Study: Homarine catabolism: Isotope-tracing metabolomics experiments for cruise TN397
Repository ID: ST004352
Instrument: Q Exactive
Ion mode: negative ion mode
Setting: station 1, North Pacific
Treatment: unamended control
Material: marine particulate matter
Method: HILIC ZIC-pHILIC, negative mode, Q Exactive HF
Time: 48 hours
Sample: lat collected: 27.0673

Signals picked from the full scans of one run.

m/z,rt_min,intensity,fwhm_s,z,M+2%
183.0669,5.33,1.2e5,32,-,-
143.0353,5.33,1.0e5,79,-,-
237.0891,5.34,6.3e4,16,-,-
238.1274,5.34,6.1e4,26,-,-
187.0982,5.34,6.0e4,44,-,-
199.1699,5.34,5.9e4,40,-,-
124.0586,5.34,5.3e4,12,-,-
114.9351,5.36,4.1e5,14,-,-
249.9701,5.36,2.2e5,243,-,-
201.0888,5.36,8.7e4,46,-,-
124.0292,5.36,4.5e4,10,-,-
76.9868,5.37,4.5e5,9,-,-
93.0082,5.37,4.4e5,57,-,-
135.0666,5.37,3.3e5,69,-,-
203.0934,5.37,1.6e5,5,-,-
184.0622,5.37,1.6e5,54,-,-
117.0196,5.37,1.6e5,10,-,-
93.0446,5.37,1.1e5,29,-,-
85.0395,5.37,1.1e5,55,-,-
123.0189,5.37,1.0e5,57,-,-
176.0935,5.37,8.6e4,21,-,-
106.0971,5.37,6.3e4,5,-,-
170.0465,5.37,5.8e4,7,-,-
252.1003,5.37,5.7e4,6,-,-
115.0138,5.37,5.5e4,10,-,-
82.9598,5.37,5.4e4,5,-,-
113.0345,5.39,2.1e5,97,-,-
125.0710,5.39,9.6e4,55,-,-
123.0302,5.39,7.7e4,36,-,-
97.0032,5.39,7.0e4,11,-,-
199.0619,5.39,6.8e4,16,-,-
115.0057,5.39,6.7e4,19,-,-
164.0569,5.39,6.1e4,57,-,-
93.0196,5.39,6.1e4,26,-,-
173.0574,5.39,5.7e4,7,-,-
112.0141,5.39,5.6e4,8,-,-
207.0658,5.40,5.9e4,15,-,-
160.0701,5.40,5.5e4,5,-,-
120.0430,5.40,4.6e4,7,-,-
61.0017,5.42,3.5e5,6,-,-
